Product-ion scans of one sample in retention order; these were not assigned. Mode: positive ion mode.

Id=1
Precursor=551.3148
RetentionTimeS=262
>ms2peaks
1. [551.3160, 100]
2. [549.3906, 53]
3. [549.3058, 94]
4. [527.0560, 45]
5. [507.1439, 39]
6. [451.2817, 41]
7. [435.2509, 48]
8. [411.2393, 39]
9. [349.1997, 53]
10. [347.1743, 41]
11. [337.1009, 47]
12. [310.1896, 41]
13. [291.1595, 55]
14. [278.1146, 42]
15. [265.1476, 47]
16. [261.1231, 45]
17. [247.0798, 41]
18. [239.0897, 39]
19. [224.1339, 45]
20. [221.0819, 39]
21. [181.1277, 49]
22. [149.1018, 49]
//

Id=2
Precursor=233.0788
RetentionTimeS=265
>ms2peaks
1. [233.0775, 25]
2. [217.2733, 8]
3. [217.1445, 100]
4. [217.1063, 15]
5. [216.8545, 5]
6. [215.0462, 7]
7. [213.0771, 4]
8. [208.0177, 6]
9. [200.1345, 17]
10. [199.1289, 11]
11. [180.0589, 18]
12. [171.1092, 21]
13. [153.0926, 16]
14. [136.0843, 14]
15. [135.0774, 12]
16. [125.0960, 22]
17. [95.0918, 14]
18. [94.0864, 12]
19. [93.0691, 16]
//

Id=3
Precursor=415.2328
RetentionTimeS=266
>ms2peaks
1. [415.2379, 100]
2. [413.2160, 31]
3. [397.2191, 34]
4. [335.2242, 22]
5. [335.1819, 23]
6. [310.1543, 22]
7. [303.1571, 26]
8. [293.2127, 22]
9. [279.1596, 23]
10. [239.1694, 24]
11. [239.1325, 37]
12. [237.1446, 25]
13. [195.0960, 23]
14. [189.1159, 26]
15. [181.1222, 22]
16. [167.1037, 45]
17. [157.0852, 22]
18. [125.0952, 34]
19. [123.0764, 24]
20. [109.1024, 27]
21. [109.0650, 23]
22. [99.0520, 21]
//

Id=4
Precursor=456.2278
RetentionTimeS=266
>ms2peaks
1. [456.2287, 26]
2. [454.1781, 16]
3. [443.7076, 15]
4. [440.1804, 15]
5. [409.1873, 16]
6. [386.6985, 15]
7. [301.2047, 16]
8. [295.1835, 15]
9. [267.1711, 21]
10. [241.0763, 19]
11. [240.1248, 19]
12. [239.1279, 100]
13. [238.7269, 15]
14. [237.0528, 19]
15. [235.1650, 20]
16. [224.1486, 18]
17. [209.1317, 15]
18. [197.1283, 15]
19. [181.1222, 17]
20. [180.1523, 17]
21. [167.1082, 17]
22. [97.9668, 16]
//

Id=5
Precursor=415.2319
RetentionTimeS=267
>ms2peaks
1. [415.2329, 100]
2. [400.2547, 44]
3. [380.1588, 45]
4. [379.2214, 42]
5. [361.1692, 72]
6. [335.2200, 69]
7. [333.1359, 39]
8. [227.1303, 81]
9. [225.1555, 39]
10. [209.1575, 48]
11. [209.1172, 38]
12. [207.1441, 37]
13. [193.1295, 40]
14. [189.1101, 50]
15. [187.1021, 58]
16. [184.9979, 37]
17. [184.0743, 43]
18. [181.0526, 52]
19. [133.0862, 46]
20. [125.0995, 93]
21. [117.0689, 45]
22. [91.0739, 37]
//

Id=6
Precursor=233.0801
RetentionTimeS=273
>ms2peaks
1. [233.0784, 100]
2. [224.1756, 32]
3. [217.1075, 98]
4. [217.0773, 7]
5. [212.1093, 32]
6. [210.1018, 38]
7. [209.0916, 55]
8. [202.1817, 7]
9. [199.1740, 41]
10. [191.9794, 34]
11. [173.0829, 36]
12. [172.0853, 41]
13. [131.0326, 42]
//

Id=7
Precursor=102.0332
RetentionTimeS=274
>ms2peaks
1. [100.0299, 35]
2. [97.0252, 92]
3. [89.0290, 34]
4. [88.1010, 23]
5. [88.0240, 100]
6. [84.9575, 23]
7. [79.0165, 45]
//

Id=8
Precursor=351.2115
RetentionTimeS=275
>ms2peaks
1. [351.2123, 100]
2. [349.2218, 39]
3. [335.1820, 25]
4. [334.2982, 24]
5. [334.2037, 24]
6. [333.1859, 25]
7. [319.0823, 28]
8. [314.1231, 30]
9. [309.0385, 28]
10. [305.1334, 23]
11. [304.2762, 30]
12. [279.1032, 26]
13. [255.0773, 26]
14. [249.1432, 29]
15. [238.1622, 26]
16. [232.1597, 24]
17. [204.1111, 23]
18. [198.1120, 27]
19. [175.1078, 27]
20. [159.1200, 37]
21. [109.0650, 28]
22. [99.0718, 24]
//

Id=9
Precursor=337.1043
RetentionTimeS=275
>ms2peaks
1. [335.1855, 92]
2. [331.2193, 46]
3. [320.1910, 100]
4. [319.2846, 82]
5. [319.1993, 75]
6. [319.1496, 95]
7. [318.1631, 49]
8. [317.1993, 77]
9. [301.1529, 54]
10. [295.1903, 46]
11. [290.1434, 75]
12. [277.1471, 86]
13. [277.0280, 75]
14. [273.1735, 52]
15. [263.0377, 63]
16. [248.0993, 88]
17. [239.1663, 74]
18. [235.1101, 98]
19. [213.0191, 75]
20. [196.0690, 75]
21. [167.1017, 80]
22. [82.0257, 71]
//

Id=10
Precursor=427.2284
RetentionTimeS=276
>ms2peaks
1. [427.2336, 100]
2. [408.2049, 41]
3. [395.2675, 46]
4. [394.2998, 46]
5. [363.2349, 44]
6. [357.0967, 43]
7. [346.0119, 38]
8. [338.6813, 47]
9. [337.1720, 38]
10. [311.1809, 39]
11. [296.2021, 39]
12. [277.1371, 78]
13. [246.1399, 35]
14. [239.0833, 38]
15. [205.0596, 55]
16. [201.9695, 36]
17. [200.1120, 52]
18. [193.1212, 37]
19. [155.1007, 45]
20. [147.1202, 35]
21. [121.0645, 48]
22. [101.0592, 42]
//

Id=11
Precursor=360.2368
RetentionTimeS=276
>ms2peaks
1. [343.2477, 38]
2. [329.2468, 40]
3. [327.2155, 42]
4. [325.2013, 32]
5. [316.1487, 35]
6. [307.1925, 35]
7. [292.9642, 37]
8. [279.1928, 30]
9. [263.0764, 39]
10. [229.0623, 41]
11. [218.0829, 55]
12. [217.1591, 49]
13. [213.1497, 45]
14. [213.1104, 32]
15. [207.1012, 34]
16. [197.1171, 37]
17. [192.0783, 40]
18. [191.1070, 42]
19. [167.1145, 59]
20. [163.0768, 100]
21. [123.1161, 46]
22. [109.0650, 46]
//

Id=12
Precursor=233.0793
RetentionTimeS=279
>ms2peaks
1. [233.0815, 100]
2. [224.0567, 24]
3. [218.1155, 33]
4. [217.1084, 54]
5. [217.0686, 18]
6. [215.1719, 25]
7. [193.1132, 26]
8. [179.1400, 42]
9. [173.0752, 32]
10. [155.0738, 35]
11. [139.0692, 36]
12. [115.0773, 46]
13. [97.9926, 46]
14. [95.0823, 43]
//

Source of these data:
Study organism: Homo sapiens
MS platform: maXis
Preparation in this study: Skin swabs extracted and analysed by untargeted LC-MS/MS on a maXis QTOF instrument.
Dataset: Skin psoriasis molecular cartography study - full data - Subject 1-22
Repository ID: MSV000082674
